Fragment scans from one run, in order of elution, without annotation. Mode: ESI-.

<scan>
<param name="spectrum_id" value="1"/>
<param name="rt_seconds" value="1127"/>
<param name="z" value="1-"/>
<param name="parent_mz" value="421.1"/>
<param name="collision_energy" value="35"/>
<mass_to_charge>351.6 352.8 375.0 376.0</mass_to_charge>
<height>0.01 0.03 1.00 0.17</height>
</scan>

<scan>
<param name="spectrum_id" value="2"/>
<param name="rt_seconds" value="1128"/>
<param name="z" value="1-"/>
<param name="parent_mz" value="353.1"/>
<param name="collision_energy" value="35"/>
<mass_to_charge>173.1 179.0 191.0 191.9 295.0</mass_to_charge>
<height>0.03 0.06 1.00 0.07 0.01</height>
</scan>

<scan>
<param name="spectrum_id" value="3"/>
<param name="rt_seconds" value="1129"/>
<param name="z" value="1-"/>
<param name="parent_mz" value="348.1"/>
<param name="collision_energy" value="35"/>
<mass_to_charge>207.0 208.1 278.8 290.8 304.0 305.0</mass_to_charge>
<height>0.97 0.04 0.03 0.27 1.00 0.06</height>
</scan>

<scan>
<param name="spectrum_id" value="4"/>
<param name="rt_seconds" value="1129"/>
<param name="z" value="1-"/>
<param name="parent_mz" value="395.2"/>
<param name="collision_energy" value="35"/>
<mass_to_charge>310.6 326.6 347.9 349.1 350.1 377.1</mass_to_charge>
<height>0.01 0.02 0.07 1.00 0.14 0.01</height>
</scan>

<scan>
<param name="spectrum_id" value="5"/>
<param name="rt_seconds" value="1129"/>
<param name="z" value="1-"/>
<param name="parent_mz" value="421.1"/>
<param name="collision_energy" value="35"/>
<mass_to_charge>351.6 352.9 375.0 376.0</mass_to_charge>
<height>0.02 0.02 1.00 0.11</height>
</scan>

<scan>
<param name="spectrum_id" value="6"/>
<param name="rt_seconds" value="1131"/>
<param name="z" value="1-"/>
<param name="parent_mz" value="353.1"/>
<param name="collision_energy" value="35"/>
<mass_to_charge>173.1 179.1 191.0 192.1 294.9</mass_to_charge>
<height>0.02 0.05 1.00 0.06 0.02</height>
</scan>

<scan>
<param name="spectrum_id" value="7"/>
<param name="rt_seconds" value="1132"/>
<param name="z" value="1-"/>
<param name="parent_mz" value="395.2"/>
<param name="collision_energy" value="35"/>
<mass_to_charge>326.9 336.8 347.9 349.1 350.1 376.9</mass_to_charge>
<height>0.02 0.02 0.09 1.00 0.13 0.02</height>
</scan>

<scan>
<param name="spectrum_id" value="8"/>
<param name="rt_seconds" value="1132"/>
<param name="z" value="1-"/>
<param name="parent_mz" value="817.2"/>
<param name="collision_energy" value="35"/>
<mass_to_charge>655.1 664.1 747.2 748.7 769.8 771.1 771.8 792.6 793.4 794.9</mass_to_charge>
<height>0.03 0.03 0.04 0.03 0.12 1.00 0.02 0.03 0.03 0.07</height>
</scan>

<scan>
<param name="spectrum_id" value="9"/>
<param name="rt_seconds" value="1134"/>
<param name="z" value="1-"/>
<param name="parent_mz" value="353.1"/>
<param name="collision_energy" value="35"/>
<mass_to_charge>134.9 173.0 179.0 191.0 192.0 294.8</mass_to_charge>
<height>0.01 0.03 0.04 1.00 0.07 0.02</height>
</scan>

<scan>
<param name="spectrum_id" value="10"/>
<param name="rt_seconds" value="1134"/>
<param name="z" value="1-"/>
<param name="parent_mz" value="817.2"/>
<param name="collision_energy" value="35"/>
<mass_to_charge>376.1 652.8 732.4 749.3 769.6 771.1 785.5 795.0 797.2 799.4</mass_to_charge>
<height>0.02 0.03 0.01 0.02 0.07 1.00 0.03 0.06 0.03 0.01</height>
</scan>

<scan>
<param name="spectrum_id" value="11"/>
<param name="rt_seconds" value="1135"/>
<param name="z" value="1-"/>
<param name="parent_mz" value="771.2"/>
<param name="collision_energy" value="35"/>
<mass_to_charge>301.1 463.1 609.1 610.1</mass_to_charge>
<height>0.03 0.02 1.00 0.28</height>
</scan>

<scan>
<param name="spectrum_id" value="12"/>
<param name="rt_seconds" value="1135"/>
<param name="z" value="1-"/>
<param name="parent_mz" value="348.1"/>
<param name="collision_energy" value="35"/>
<mass_to_charge>185.1 207.0 208.0 278.9 290.9 302.8 304.0 305.2 320.8</mass_to_charge>
<height>0.01 1.00 0.04 0.03 0.23 0.01 0.95 0.04 0.01</height>
</scan>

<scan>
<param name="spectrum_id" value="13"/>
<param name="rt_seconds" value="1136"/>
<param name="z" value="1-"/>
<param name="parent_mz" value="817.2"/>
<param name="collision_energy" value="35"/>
<mass_to_charge>432.8 607.3 653.1 674.6 737.2 748.3 771.2 795.1 796.2 797.0</mass_to_charge>
<height>0.01 0.03 0.02 0.02 0.01 0.02 1.00 0.08 0.03 0.01</height>
</scan>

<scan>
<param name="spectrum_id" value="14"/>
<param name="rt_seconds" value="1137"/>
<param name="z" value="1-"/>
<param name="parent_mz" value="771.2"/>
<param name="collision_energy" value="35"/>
<mass_to_charge>301.0 463.0 609.1 610.1</mass_to_charge>
<height>0.02 0.02 1.00 0.26</height>
</scan>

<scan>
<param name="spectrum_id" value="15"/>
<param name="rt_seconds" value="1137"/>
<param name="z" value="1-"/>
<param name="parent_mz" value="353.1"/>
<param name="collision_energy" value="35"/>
<mass_to_charge>173.1 178.9 190.9 192.0 294.8</mass_to_charge>
<height>0.02 0.05 1.00 0.07 0.01</height>
</scan>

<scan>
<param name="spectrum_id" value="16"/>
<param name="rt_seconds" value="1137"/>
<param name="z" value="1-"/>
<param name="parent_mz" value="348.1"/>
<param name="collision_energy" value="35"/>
<mass_to_charge>185.0 206.9 208.0 278.9 290.8 304.0 305.0 320.9</mass_to_charge>
<height>0.02 0.99 0.05 0.03 0.26 1.00 0.07 0.01</height>
</scan>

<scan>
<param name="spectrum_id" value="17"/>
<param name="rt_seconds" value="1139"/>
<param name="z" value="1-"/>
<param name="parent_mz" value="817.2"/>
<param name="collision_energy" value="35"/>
<mass_to_charge>608.5 633.2 653.3 718.1 749.5 769.7 771.0 772.0 795.3 796.1</mass_to_charge>
<height>0.03 0.02 0.03 0.02 0.03 0.03 1.00 0.03 0.03 0.02</height>
</scan>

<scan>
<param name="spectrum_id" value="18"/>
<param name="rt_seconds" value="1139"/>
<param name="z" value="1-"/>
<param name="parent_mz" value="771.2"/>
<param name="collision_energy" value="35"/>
<mass_to_charge>301.1 463.0 609.1 610.1</mass_to_charge>
<height>0.03 0.02 1.00 0.27</height>
</scan>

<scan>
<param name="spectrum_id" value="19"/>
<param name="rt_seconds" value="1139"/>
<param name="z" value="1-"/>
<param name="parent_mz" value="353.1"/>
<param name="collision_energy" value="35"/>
<mass_to_charge>173.0 179.0 191.0 192.0 294.9</mass_to_charge>
<height>0.02 0.05 1.00 0.07 0.01</height>
</scan>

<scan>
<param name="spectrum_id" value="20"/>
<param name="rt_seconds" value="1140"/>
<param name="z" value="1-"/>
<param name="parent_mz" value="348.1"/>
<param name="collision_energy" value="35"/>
<mass_to_charge>185.0 207.0 208.1 278.9 290.9 302.8 304.0 305.0</mass_to_charge>
<height>0.04 0.95 0.03 0.02 0.27 0.01 1.00 0.06</height>
</scan>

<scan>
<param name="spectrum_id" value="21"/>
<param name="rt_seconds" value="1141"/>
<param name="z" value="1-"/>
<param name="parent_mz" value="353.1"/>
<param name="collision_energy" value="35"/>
<mass_to_charge>173.0 179.1 191.0 192.0 294.9</mass_to_charge>
<height>0.02 0.04 1.00 0.07 0.01</height>
</scan>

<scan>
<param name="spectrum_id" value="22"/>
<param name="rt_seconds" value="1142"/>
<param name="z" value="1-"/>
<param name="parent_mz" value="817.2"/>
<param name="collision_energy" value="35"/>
<mass_to_charge>607.3 628.8 720.5 747.3 769.2 770.1 771.1 795.3 797.9 798.9</mass_to_charge>
<height>0.04 0.03 0.03 0.08 0.05 0.11 1.00 0.06 0.05 0.04</height>
</scan>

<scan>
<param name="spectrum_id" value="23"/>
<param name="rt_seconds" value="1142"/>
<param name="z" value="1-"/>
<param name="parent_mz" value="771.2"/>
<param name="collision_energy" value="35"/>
<mass_to_charge>301.1 463.1 609.1 610.0</mass_to_charge>
<height>0.02 0.03 1.00 0.26</height>
</scan>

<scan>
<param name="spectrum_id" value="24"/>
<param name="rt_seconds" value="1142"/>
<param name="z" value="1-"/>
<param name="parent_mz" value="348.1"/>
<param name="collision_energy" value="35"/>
<mass_to_charge>184.9 207.0 208.1 278.9 280.9 290.9 304.0 305.0 320.7</mass_to_charge>
<height>0.06 0.95 0.04 0.03 0.02 0.27 1.00 0.05 0.01</height>
</scan>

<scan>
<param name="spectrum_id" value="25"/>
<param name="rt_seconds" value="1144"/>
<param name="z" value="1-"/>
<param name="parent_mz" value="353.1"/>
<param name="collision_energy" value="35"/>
<mass_to_charge>173.1 178.9 190.9 192.0 249.0</mass_to_charge>
<height>0.02 0.04 1.00 0.07 0.01</height>
</scan>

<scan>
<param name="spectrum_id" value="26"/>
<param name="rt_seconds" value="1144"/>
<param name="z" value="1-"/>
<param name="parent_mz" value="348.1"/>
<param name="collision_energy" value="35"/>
<mass_to_charge>185.0 207.0 208.1 278.9 280.9 290.9 304.0 305.1 320.8</mass_to_charge>
<height>0.08 0.99 0.03 0.02 0.02 0.28 1.00 0.05 0.01</height>
</scan>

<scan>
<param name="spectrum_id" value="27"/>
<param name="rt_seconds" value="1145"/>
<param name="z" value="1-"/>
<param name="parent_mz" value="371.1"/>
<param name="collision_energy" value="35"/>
<mass_to_charge>163.1 209.0 286.9 323.7 325.0 326.0 327.0</mass_to_charge>
<height>0.09 0.02 0.06 0.01 1.00 0.06 0.01</height>
</scan>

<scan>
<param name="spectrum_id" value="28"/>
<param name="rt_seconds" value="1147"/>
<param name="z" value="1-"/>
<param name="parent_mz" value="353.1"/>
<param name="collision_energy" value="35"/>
<mass_to_charge>173.1 179.0 191.0 192.0</mass_to_charge>
<height>0.01 0.05 1.00 0.07</height>
</scan>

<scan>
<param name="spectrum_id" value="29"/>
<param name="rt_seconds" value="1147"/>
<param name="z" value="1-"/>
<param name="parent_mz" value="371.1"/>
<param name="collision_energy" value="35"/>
<mass_to_charge>162.9 286.9 324.9 325.9</mass_to_charge>
<height>0.08 0.04 1.00 0.03</height>
</scan>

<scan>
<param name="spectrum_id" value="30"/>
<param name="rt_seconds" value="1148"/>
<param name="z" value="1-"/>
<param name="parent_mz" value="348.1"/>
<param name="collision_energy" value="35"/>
<mass_to_charge>184.9 207.0 208.1 278.9 290.9 303.9 305.1</mass_to_charge>
<height>0.15 0.99 0.04 0.02 0.25 1.00 0.05</height>
</scan>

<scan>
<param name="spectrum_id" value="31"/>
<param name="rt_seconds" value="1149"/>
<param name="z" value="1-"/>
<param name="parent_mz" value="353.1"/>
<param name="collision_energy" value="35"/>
<mass_to_charge>173.0 178.9 191.0 191.9 248.9</mass_to_charge>
<height>0.02 0.04 1.00 0.08 0.02</height>
</scan>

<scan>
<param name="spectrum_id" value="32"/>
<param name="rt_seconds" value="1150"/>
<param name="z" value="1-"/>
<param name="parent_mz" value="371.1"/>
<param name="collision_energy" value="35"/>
<mass_to_charge>163.0 209.1 286.9 325.0 326.1</mass_to_charge>
<height>0.08 0.01 0.03 1.00 0.02</height>
</scan>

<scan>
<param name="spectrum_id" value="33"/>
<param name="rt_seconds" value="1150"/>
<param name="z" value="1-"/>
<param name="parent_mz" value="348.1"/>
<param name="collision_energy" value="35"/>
<mass_to_charge>185.0 186.0 207.1 208.0 279.0 290.9 304.0 305.1</mass_to_charge>
<height>0.25 0.02 0.93 0.04 0.03 0.24 1.00 0.05</height>
</scan>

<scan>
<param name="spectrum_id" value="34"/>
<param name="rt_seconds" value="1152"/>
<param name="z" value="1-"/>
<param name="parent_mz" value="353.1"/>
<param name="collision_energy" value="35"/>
<mass_to_charge>173.1 179.0 191.0 192.0 249.0</mass_to_charge>
<height>0.01 0.05 1.00 0.07 0.02</height>
</scan>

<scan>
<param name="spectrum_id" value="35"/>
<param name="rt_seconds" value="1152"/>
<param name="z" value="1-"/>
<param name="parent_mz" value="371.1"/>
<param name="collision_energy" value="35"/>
<mass_to_charge>163.1 209.0 286.9 325.0 326.0</mass_to_charge>
<height>0.09 0.02 0.02 1.00 0.01</height>
</scan>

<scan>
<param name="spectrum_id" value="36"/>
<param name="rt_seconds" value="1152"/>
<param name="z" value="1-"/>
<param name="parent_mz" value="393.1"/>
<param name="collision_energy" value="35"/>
<mass_to_charge>185.0 186.0 325.0 347.0 348.0</mass_to_charge>
<height>0.09 0.01 0.01 1.00 0.16</height>
</scan>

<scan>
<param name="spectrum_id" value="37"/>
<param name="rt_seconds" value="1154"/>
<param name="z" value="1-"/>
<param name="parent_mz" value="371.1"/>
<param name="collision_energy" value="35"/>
<mass_to_charge>163.0 209.0 286.9 325.0 326.0</mass_to_charge>
<height>0.09 0.02 0.02 1.00 0.01</height>
</scan>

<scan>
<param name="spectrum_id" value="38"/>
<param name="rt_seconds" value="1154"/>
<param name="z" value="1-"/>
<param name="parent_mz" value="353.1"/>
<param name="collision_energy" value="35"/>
<mass_to_charge>173.0 179.1 191.0 192.0 249.0</mass_to_charge>
<height>0.01 0.05 1.00 0.07 0.02</height>
</scan>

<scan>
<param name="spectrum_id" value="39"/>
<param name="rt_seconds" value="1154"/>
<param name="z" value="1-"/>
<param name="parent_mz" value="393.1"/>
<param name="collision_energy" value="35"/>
<mass_to_charge>163.0 185.0 346.9 348.0</mass_to_charge>
<height>0.01 0.10 1.00 0.15</height>
</scan>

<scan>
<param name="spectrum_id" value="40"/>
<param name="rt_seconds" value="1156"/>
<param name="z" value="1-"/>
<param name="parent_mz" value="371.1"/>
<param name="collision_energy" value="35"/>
<mass_to_charge>163.0 209.0 325.0 326.1</mass_to_charge>
<height>0.08 0.02 1.00 0.01</height>
</scan>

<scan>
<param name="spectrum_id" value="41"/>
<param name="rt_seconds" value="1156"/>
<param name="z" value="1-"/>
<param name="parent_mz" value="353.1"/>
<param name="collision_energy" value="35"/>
<mass_to_charge>173.1 179.0 191.0 191.9 249.0 333.1</mass_to_charge>
<height>0.01 0.04 1.00 0.06 0.02 0.01</height>
</scan>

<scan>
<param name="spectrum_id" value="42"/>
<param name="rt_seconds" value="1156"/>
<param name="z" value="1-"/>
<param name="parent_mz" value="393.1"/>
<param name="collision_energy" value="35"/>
<mass_to_charge>162.9 185.0 186.0 346.9 347.9</mass_to_charge>
<height>0.01 0.10 0.01 1.00 0.16</height>
</scan>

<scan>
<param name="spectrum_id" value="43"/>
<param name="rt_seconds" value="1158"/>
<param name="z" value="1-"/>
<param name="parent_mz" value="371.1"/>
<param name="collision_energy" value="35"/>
<mass_to_charge>163.0 190.0 209.1 286.9 325.0 326.1</mass_to_charge>
<height>0.09 0.01 0.03 0.01 1.00 0.01</height>
</scan>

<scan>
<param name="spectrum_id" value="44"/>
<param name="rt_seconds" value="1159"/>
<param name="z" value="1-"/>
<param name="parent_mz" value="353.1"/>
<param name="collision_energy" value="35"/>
<mass_to_charge>135.0 173.0 179.0 190.9 191.9 249.0</mass_to_charge>
<height>0.01 0.01 0.05 1.00 0.08 0.02</height>
</scan>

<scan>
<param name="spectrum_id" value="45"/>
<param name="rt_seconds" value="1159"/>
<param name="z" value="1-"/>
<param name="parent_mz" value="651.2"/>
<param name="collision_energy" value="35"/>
<mass_to_charge>325.0 489.0 561.9 567.0 593.9 599.3 600.5 601.5 603.2 604.8</mass_to_charge>
<height>1.00 0.02 0.02 0.02 0.01 0.21 0.08 0.02 0.01 0.02</height>
</scan>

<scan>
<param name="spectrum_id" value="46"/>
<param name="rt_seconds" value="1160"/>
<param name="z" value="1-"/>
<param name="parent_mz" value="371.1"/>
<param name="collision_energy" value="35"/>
<mass_to_charge>163.0 189.2 190.1 209.1 286.9 325.0 326.0</mass_to_charge>
<height>0.08 0.02 0.02 0.03 0.02 1.00 0.02</height>
</scan>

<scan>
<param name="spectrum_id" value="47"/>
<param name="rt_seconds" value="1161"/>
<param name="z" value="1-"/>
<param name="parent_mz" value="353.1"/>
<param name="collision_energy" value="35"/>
<mass_to_charge>173.0 179.1 191.0 192.0 249.1</mass_to_charge>
<height>0.01 0.04 1.00 0.07 0.03</height>
</scan>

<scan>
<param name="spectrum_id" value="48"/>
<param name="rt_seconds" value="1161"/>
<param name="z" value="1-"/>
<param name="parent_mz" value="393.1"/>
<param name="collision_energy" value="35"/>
<mass_to_charge>163.1 185.1 325.1 346.9 347.9</mass_to_charge>
<height>0.01 0.10 0.01 1.00 0.17</height>
</scan>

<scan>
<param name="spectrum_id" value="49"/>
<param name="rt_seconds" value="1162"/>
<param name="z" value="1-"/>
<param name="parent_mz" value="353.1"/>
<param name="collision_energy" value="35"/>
<mass_to_charge>173.0 179.0 191.0 192.0 249.0 294.9</mass_to_charge>
<height>0.01 0.04 1.00 0.07 0.02 0.01</height>
</scan>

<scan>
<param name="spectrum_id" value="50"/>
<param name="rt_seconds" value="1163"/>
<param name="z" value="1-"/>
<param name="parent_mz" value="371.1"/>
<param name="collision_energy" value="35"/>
<mass_to_charge>163.0 189.0 190.1 209.1 286.8 324.9 325.8</mass_to_charge>
<height>0.07 0.03 0.04 0.03 0.04 1.00 0.03</height>
</scan>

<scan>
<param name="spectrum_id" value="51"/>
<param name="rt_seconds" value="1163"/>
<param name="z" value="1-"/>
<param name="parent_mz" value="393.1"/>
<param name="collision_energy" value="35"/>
<mass_to_charge>162.9 185.0 186.0 325.0 347.0 347.9</mass_to_charge>
<height>0.02 0.10 0.01 0.03 1.00 0.14</height>
</scan>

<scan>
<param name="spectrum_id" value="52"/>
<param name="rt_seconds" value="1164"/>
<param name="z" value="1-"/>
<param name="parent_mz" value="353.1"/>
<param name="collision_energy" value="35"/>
<mass_to_charge>179.0 191.0 192.0</mass_to_charge>
<height>0.04 1.00 0.08</height>
</scan>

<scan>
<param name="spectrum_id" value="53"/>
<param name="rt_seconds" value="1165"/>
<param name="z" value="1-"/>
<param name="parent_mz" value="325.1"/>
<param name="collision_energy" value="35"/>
<mass_to_charge>119.1 145.0 162.9 164.0 187.1</mass_to_charge>
<height>0.06 0.02 1.00 0.04 0.01</height>
</scan>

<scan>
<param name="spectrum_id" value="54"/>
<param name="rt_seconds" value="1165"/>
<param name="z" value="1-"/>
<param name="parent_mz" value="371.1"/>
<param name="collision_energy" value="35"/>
<mass_to_charge>163.0 189.0 190.0 209.1 236.0 282.9 286.9 325.0 326.1 326.8</mass_to_charge>
<height>0.07 0.05 0.09 0.03 0.02 0.01 0.07 1.00 0.01 0.01</height>
</scan>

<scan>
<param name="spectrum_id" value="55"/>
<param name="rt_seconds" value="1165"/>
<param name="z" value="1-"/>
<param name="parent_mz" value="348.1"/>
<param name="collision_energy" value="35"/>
<mass_to_charge>185.0 206.9 208.1 278.9 281.0 291.0 303.2 304.1 305.2</mass_to_charge>
<height>0.10 1.00 0.03 0.02 0.02 0.26 0.01 0.99 0.07</height>
</scan>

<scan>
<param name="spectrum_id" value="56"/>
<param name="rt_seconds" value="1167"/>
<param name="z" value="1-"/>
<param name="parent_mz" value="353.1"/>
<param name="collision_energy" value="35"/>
<mass_to_charge>179.0 190.9 191.9</mass_to_charge>
<height>0.05 1.00 0.07</height>
</scan>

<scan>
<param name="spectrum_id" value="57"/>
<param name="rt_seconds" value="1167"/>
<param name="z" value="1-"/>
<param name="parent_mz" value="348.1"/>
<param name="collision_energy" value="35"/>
<mass_to_charge>185.0 207.0 208.0 278.9 290.9 304.0 305.0 320.8</mass_to_charge>
<height>0.06 0.96 0.04 0.02 0.28 1.00 0.06 0.01</height>
</scan>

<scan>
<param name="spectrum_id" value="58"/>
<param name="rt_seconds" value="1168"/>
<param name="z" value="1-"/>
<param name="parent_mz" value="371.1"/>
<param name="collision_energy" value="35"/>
<mass_to_charge>163.1 189.0 190.0 191.0 209.1 286.8 287.8 325.0 326.0 326.8</mass_to_charge>
<height>0.04 0.10 0.17 0.02 0.03 0.14 0.02 1.00 0.05 0.04</height>
</scan>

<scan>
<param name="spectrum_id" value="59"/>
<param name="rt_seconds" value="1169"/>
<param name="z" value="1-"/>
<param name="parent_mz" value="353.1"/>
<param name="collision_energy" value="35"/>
<mass_to_charge>179.0 191.0 192.0</mass_to_charge>
<height>0.04 1.00 0.07</height>
</scan>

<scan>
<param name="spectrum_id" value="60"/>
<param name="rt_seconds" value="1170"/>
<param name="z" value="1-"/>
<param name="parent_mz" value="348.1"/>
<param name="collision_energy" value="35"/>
<mass_to_charge>185.1 206.9 208.1 279.0 281.0 290.9 291.9 304.1 305.1 320.7</mass_to_charge>
<height>0.03 0.94 0.03 0.02 0.01 0.25 0.01 1.00 0.05 0.01</height>
</scan>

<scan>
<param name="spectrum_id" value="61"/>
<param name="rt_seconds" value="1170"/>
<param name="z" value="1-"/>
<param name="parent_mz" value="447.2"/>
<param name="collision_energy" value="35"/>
<mass_to_charge>401.1 402.1</mass_to_charge>
<height>1.00 0.20</height>
</scan>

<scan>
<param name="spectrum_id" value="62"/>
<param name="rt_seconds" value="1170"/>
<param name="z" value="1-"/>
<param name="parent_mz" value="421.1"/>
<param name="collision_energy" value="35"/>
<mass_to_charge>352.9 375.1 376.0</mass_to_charge>
<height>0.02 1.00 0.15</height>
</scan>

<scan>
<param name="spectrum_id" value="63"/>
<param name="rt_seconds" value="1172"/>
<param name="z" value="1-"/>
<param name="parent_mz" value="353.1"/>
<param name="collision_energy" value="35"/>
<mass_to_charge>179.1 191.0 192.0 294.8</mass_to_charge>
<height>0.04 1.00 0.07 0.01</height>
</scan>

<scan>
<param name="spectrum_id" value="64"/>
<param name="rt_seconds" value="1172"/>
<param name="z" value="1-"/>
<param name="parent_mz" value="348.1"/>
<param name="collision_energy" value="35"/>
<mass_to_charge>185.0 206.9 208.1 278.8 280.9 290.9 304.0 305.1</mass_to_charge>
<height>0.01 0.97 0.05 0.03 0.01 0.30 1.00 0.06</height>
</scan>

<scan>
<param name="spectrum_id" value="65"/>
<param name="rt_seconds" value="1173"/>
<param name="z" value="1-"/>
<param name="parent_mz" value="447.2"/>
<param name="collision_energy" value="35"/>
<mass_to_charge>401.0 402.0</mass_to_charge>
<height>1.00 0.21</height>
</scan>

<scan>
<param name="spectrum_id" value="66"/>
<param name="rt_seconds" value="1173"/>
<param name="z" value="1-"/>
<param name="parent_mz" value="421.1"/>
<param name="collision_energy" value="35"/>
<mass_to_charge>353.0 375.0 376.1</mass_to_charge>
<height>0.02 1.00 0.14</height>
</scan>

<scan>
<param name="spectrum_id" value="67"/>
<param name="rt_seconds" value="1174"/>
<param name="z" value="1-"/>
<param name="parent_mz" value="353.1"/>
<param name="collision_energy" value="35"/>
<mass_to_charge>179.0 191.0 192.0 294.9</mass_to_charge>
<height>0.04 1.00 0.08 0.01</height>
</scan>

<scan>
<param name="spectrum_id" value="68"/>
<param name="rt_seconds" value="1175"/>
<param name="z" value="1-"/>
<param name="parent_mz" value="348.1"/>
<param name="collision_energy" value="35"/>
<mass_to_charge>185.0 207.0 208.1 278.9 280.9 290.9 302.9 304.0 305.1</mass_to_charge>
<height>0.01 0.89 0.03 0.02 0.01 0.30 0.01 1.00 0.06</height>
</scan>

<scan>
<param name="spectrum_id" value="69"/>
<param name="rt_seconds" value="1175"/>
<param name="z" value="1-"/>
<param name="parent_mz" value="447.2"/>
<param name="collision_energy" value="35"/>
<mass_to_charge>401.0 402.0</mass_to_charge>
<height>1.00 0.20</height>
</scan>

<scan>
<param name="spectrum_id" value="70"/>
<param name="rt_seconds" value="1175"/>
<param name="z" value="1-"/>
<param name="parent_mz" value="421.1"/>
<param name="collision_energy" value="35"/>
<mass_to_charge>352.9 374.9 376.0</mass_to_charge>
<height>0.02 1.00 0.14</height>
</scan>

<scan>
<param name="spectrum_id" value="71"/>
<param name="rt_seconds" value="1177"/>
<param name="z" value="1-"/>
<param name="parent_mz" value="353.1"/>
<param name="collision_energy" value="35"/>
<mass_to_charge>179.0 191.0 192.0 294.9</mass_to_charge>
<height>0.05 1.00 0.07 0.01</height>
</scan>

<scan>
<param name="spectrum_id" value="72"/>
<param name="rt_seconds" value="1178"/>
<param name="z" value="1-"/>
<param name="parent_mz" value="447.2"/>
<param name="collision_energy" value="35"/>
<mass_to_charge>401.0 402.0</mass_to_charge>
<height>1.00 0.26</height>
</scan>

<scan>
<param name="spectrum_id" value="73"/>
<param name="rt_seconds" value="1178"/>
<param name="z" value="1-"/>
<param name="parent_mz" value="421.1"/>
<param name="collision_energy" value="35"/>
<mass_to_charge>351.9 352.9 375.0 376.1</mass_to_charge>
<height>0.01 0.02 1.00 0.14</height>
</scan>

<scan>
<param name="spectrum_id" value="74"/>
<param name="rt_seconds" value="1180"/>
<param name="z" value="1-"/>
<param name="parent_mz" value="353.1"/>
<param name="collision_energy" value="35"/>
<mass_to_charge>179.0 191.0 192.0 294.8</mass_to_charge>
<height>0.05 1.00 0.07 0.01</height>
</scan>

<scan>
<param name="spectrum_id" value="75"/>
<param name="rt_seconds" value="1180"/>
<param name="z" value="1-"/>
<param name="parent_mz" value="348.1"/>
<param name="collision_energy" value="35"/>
<mass_to_charge>206.9 208.1 278.9 290.8 304.0 305.1</mass_to_charge>
<height>0.94 0.03 0.03 0.28 1.00 0.06</height>
</scan>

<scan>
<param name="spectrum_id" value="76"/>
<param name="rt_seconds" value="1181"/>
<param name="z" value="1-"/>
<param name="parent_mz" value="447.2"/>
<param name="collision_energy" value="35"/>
<mass_to_charge>378.8 379.8 401.0 402.0 404.0</mass_to_charge>
<height>0.03 0.01 1.00 0.31 0.01</height>
</scan>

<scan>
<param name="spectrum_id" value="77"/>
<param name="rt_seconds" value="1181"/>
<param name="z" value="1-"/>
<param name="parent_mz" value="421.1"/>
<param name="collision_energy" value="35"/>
<mass_to_charge>351.8 352.9 375.0 376.0</mass_to_charge>
<height>0.01 0.02 1.00 0.14</height>
</scan>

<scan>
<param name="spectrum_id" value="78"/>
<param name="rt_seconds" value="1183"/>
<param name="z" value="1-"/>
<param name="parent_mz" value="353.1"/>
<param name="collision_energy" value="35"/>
<mass_to_charge>179.0 191.0 192.0 294.8</mass_to_charge>
<height>0.03 1.00 0.06 0.01</height>
</scan>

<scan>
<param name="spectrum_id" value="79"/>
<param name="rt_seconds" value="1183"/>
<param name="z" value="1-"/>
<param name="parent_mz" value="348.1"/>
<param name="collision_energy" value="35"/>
<mass_to_charge>207.0 208.1 278.9 281.0 290.9 304.0 305.1 320.9</mass_to_charge>
<height>0.97 0.04 0.04 0.02 0.30 1.00 0.05 0.02</height>
</scan>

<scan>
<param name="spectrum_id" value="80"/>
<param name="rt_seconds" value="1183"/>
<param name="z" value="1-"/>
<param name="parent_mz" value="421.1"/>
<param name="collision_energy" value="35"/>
<mass_to_charge>352.0 353.0 375.0 376.1</mass_to_charge>
<height>0.01 0.02 1.00 0.12</height>
</scan>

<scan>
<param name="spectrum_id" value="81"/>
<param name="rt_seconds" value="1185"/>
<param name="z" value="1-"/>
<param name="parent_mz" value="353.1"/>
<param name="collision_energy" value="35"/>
<mass_to_charge>179.0 191.0 192.0 295.0</mass_to_charge>
<height>0.03 1.00 0.07 0.01</height>
</scan>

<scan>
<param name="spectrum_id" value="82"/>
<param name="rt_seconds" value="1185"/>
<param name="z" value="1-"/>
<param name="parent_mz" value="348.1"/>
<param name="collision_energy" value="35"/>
<mass_to_charge>206.9 208.1 278.9 281.0 290.9 304.0 305.0</mass_to_charge>
<height>1.00 0.04 0.03 0.01 0.27 0.97 0.06</height>
</scan>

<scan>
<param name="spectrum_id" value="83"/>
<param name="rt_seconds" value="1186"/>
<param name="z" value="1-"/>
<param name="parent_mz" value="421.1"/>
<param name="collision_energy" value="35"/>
<mass_to_charge>352.9 375.0 376.0</mass_to_charge>
<height>0.02 1.00 0.14</height>
</scan>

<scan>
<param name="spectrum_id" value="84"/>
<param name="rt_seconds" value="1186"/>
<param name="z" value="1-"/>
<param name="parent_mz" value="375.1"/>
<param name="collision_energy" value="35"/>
<mass_to_charge>134.4 135.1 161.1 179.0 180.0 191.0 201.0 328.9 330.9 356.9</mass_to_charge>
<height>0.07 0.29 0.12 0.86 0.10 0.23 1.00 0.07 0.10 0.07</height>
</scan>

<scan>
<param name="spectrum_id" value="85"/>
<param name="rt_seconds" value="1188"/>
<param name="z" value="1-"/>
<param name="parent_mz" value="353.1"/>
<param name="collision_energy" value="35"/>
<mass_to_charge>173.1 179.0 191.0 192.0</mass_to_charge>
<height>0.01 0.04 1.00 0.07</height>
</scan>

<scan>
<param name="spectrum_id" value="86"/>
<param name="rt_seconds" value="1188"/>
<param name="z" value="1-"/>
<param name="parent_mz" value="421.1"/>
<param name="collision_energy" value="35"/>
<mass_to_charge>351.9 352.8 375.0 376.0</mass_to_charge>
<height>0.02 0.02 1.00 0.13</height>
</scan>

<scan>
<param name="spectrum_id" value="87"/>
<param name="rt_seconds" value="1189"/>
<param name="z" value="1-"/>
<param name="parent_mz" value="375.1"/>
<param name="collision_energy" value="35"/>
<mass_to_charge>135.0 161.0 178.9 180.1 191.0 201.0 202.0 328.9 329.9 330.9</mass_to_charge>
<height>0.36 0.17 1.00 0.10 0.18 0.81 0.11 0.06 0.08 0.10</height>
</scan>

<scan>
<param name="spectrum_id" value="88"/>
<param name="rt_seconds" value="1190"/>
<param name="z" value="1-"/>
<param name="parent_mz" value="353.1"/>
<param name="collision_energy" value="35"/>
<mass_to_charge>173.1 179.1 191.0 192.0 294.8</mass_to_charge>
<height>0.01 0.05 1.00 0.06 0.01</height>
</scan>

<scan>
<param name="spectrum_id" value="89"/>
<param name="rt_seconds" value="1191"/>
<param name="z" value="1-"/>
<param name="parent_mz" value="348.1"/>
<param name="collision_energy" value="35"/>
<mass_to_charge>207.0 208.1 278.9 290.9 304.0 305.1 320.9</mass_to_charge>
<height>1.00 0.04 0.02 0.26 0.93 0.07 0.01</height>
</scan>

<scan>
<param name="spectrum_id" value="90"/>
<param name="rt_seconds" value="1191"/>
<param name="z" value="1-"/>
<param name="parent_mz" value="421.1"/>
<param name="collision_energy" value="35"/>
<mass_to_charge>351.8 353.0 375.0 376.0</mass_to_charge>
<height>0.02 0.03 1.00 0.15</height>
</scan>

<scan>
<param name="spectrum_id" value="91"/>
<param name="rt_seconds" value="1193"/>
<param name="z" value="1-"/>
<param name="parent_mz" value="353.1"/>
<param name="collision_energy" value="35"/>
<mass_to_charge>173.0 179.0 191.0 192.0 294.8</mass_to_charge>
<height>0.03 0.06 1.00 0.08 0.02</height>
</scan>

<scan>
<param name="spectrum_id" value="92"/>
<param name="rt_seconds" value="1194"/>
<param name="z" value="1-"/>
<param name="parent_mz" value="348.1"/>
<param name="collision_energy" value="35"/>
<mass_to_charge>207.0 208.0 278.9 281.0 290.8 304.0 305.0</mass_to_charge>
<height>0.95 0.02 0.04 0.01 0.23 1.00 0.05</height>
</scan>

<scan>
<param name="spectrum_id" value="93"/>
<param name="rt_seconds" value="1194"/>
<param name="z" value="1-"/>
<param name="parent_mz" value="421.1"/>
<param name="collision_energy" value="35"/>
<mass_to_charge>352.0 352.8 375.0 376.1</mass_to_charge>
<height>0.01 0.02 1.00 0.16</height>
</scan>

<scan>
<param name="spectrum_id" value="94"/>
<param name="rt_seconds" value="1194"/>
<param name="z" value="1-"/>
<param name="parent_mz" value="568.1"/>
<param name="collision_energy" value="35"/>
<mass_to_charge>207.0 304.1 347.8 483.7 498.8 500.9 520.7 521.8 522.7 550.0</mass_to_charge>
<height>0.19 0.15 1.00 0.03 0.03 0.05 0.51 0.18 0.05 0.04</height>
</scan>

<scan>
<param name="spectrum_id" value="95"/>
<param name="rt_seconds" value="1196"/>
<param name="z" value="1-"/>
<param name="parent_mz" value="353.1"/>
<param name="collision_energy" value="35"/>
<mass_to_charge>173.1 179.1 191.0 192.0 294.8</mass_to_charge>
<height>0.06 0.06 1.00 0.07 0.02</height>
</scan>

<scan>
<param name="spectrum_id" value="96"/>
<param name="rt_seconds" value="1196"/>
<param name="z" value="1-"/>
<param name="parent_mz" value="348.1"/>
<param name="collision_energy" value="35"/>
<mass_to_charge>207.0 208.0 278.9 280.9 290.8 303.9 305.0</mass_to_charge>
<height>0.95 0.03 0.03 0.01 0.27 1.00 0.06</height>
</scan>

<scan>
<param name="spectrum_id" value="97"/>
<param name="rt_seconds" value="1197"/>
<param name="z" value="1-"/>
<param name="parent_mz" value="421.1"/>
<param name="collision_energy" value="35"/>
<mass_to_charge>352.1 352.8 375.0 376.0</mass_to_charge>
<height>0.02 0.04 1.00 0.17</height>
</scan>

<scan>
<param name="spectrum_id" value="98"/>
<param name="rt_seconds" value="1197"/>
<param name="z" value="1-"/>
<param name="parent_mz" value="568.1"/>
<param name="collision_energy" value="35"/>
<mass_to_charge>207.1 304.0 325.0 347.8 349.1 359.2 500.1 520.7 521.8 550.1</mass_to_charge>
<height>0.19 0.14 0.05 1.00 0.04 0.05 0.04 0.52 0.26 0.03</height>
</scan>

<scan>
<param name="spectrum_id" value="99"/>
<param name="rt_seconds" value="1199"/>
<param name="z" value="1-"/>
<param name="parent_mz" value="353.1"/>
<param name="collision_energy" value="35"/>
<mass_to_charge>135.0 173.1 179.0 191.0 192.0 293.8 294.8</mass_to_charge>
<height>0.01 0.13 0.10 1.00 0.08 0.01 0.03</height>
</scan>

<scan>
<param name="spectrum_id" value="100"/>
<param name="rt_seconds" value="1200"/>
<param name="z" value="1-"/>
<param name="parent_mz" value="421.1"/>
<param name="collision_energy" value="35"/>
<mass_to_charge>351.6 352.8 375.0 376.0</mass_to_charge>
<height>0.01 0.06 1.00 0.12</height>
</scan>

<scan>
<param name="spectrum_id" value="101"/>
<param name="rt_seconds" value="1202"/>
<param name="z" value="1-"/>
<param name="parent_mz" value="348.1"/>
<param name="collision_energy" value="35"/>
<mass_to_charge>207.0 208.1 278.9 281.0 290.9 304.0 305.1 320.9</mass_to_charge>
<height>1.00 0.04 0.03 0.01 0.31 1.00 0.06 0.01</height>
</scan>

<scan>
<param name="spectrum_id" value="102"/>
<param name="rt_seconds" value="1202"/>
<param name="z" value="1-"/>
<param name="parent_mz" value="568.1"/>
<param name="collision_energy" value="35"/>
<mass_to_charge>207.0 304.1 347.8 359.1 500.7 520.3 520.9 521.8 523.0 550.2</mass_to_charge>
<height>0.10 0.11 1.00 0.05 0.05 0.17 0.30 0.12 0.05 0.06</height>
</scan>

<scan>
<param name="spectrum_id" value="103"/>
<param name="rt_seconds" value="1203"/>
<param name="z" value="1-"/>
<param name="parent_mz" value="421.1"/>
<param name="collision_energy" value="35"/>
<mass_to_charge>351.9 352.9 375.0 376.1</mass_to_charge>
<height>0.02 0.07 1.00 0.12</height>
</scan>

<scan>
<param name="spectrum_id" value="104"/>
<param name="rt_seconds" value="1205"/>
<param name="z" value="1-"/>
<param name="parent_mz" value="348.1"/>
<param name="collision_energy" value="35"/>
<mass_to_charge>207.0 208.1 278.9 281.0 290.9 304.0 305.1</mass_to_charge>
<height>0.93 0.04 0.02 0.01 0.25 1.00 0.05</height>
</scan>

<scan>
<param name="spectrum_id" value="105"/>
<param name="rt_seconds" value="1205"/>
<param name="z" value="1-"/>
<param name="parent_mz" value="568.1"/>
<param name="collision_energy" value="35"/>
<mass_to_charge>207.0 304.1 347.8 348.9 484.7 498.8 520.3 520.9 521.7 522.7</mass_to_charge>
<height>0.27 0.19 1.00 0.11 0.06 0.11 0.19 0.40 0.23 0.05</height>
</scan>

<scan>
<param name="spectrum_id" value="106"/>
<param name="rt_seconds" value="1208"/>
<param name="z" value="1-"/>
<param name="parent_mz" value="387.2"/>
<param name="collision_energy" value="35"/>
<mass_to_charge>163.1 164.1 207.1 225.0 340.5 341.1 344.1 347.8 348.7 369.1</mass_to_charge>
<height>1.00 0.09 0.09 0.05 0.09 0.06 0.15 0.15 0.04 0.18</height>
</scan>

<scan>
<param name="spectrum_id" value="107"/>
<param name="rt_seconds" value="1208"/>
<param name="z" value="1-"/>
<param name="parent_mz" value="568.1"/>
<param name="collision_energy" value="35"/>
<mass_to_charge>207.1 304.0 347.9 348.8 359.0 498.9 500.6 508.8 520.7 521.8</mass_to_charge>
<height>0.22 0.16 1.00 0.07 0.05 0.06 0.05 0.05 0.71 0.35</height>
</scan>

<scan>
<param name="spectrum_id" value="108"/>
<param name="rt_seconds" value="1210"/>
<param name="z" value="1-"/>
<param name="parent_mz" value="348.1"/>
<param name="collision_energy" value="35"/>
<mass_to_charge>207.0 208.1 278.9 280.8 290.8 302.9 304.0 305.1</mass_to_charge>
<height>1.00 0.05 0.04 0.03 0.30 0.01 0.99 0.06</height>
</scan>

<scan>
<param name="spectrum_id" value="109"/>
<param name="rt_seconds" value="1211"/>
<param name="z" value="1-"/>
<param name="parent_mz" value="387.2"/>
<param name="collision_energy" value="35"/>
<mass_to_charge>163.1 164.1 225.1 328.8 341.1 342.0 344.2 347.8 349.5 369.2</mass_to_charge>
<height>1.00 0.11 0.07 0.06 0.16 0.08 0.12 0.23 0.07 0.17</height>
</scan>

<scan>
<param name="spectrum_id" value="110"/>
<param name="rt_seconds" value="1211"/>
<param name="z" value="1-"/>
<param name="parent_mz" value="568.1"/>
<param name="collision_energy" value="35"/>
<mass_to_charge>206.9 218.9 304.1 347.8 358.7 498.2 501.1 520.6 521.8 522.7</mass_to_charge>
<height>0.13 0.04 0.11 1.00 0.03 0.03 0.06 0.43 0.17 0.07</height>
</scan>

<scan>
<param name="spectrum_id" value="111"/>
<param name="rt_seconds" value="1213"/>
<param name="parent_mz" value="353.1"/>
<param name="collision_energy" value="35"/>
<mass_to_charge>135.0 173.0 179.0 191.0 192.0 249.0 294.0 295.0 296.9 309.1</mass_to_charge>
<height>0.01 0.08 0.10 1.00 0.06 0.02 0.02 0.08 0.02 0.01</height>
</scan>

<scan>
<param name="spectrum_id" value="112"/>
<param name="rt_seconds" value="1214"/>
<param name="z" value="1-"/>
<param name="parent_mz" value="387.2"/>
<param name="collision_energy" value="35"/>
<mass_to_charge>163.0 164.2 207.1 222.9 224.0 319.0 341.1 344.0 347.9 369.0</mass_to_charge>
<height>1.00 0.18 0.22 0.10 0.13 0.12 0.21 0.22 0.36 0.15</height>
</scan>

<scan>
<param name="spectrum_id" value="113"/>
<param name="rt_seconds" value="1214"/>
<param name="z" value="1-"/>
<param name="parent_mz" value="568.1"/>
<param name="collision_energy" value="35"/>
<mass_to_charge>207.0 219.0 304.1 347.8 348.9 402.8 498.6 500.9 520.7 521.8</mass_to_charge>
<height>0.11 0.04 0.13 1.00 0.08 0.03 0.04 0.04 0.21 0.14</height>
</scan>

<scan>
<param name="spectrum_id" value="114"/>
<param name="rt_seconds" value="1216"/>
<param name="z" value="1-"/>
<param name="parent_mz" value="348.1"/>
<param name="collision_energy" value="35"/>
<mass_to_charge>207.0 208.1 278.9 280.9 290.8 304.0 305.1</mass_to_charge>
<height>1.00 0.03 0.02 0.01 0.27 1.00 0.06</height>
</scan>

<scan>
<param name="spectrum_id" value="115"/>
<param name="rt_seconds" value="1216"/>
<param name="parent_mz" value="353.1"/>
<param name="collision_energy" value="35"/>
<mass_to_charge>135.0 173.0 179.0 191.0 192.0 249.1 293.9 294.9 297.0</mass_to_charge>
<height>0.01 0.03 0.06 1.00 0.08 0.01 0.02 0.04 0.02</height>
</scan>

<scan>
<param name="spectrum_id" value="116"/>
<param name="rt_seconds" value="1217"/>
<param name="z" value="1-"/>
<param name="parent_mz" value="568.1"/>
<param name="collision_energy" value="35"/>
<mass_to_charge>206.9 219.0 304.1 348.0 498.8 500.6 520.7 521.7 522.9 549.3</mass_to_charge>
<height>0.23 0.06 0.14 1.00 0.08 0.05 0.36 0.20 0.12 0.05</height>
</scan>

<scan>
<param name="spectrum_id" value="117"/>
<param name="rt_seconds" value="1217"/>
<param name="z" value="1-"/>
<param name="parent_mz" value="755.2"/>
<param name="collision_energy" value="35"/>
<mass_to_charge>593.1 594.1 618.7 708.1 709.8 736.3</mass_to_charge>
<height>1.00 0.22 0.01 0.01 0.02 0.02</height>
</scan>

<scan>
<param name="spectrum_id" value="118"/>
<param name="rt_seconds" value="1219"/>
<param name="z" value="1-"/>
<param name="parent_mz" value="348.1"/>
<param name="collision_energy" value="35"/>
<mass_to_charge>207.0 208.1 279.0 290.8 304.0 305.1 320.9</mass_to_charge>
<height>0.95 0.05 0.03 0.27 1.00 0.05 0.01</height>
</scan>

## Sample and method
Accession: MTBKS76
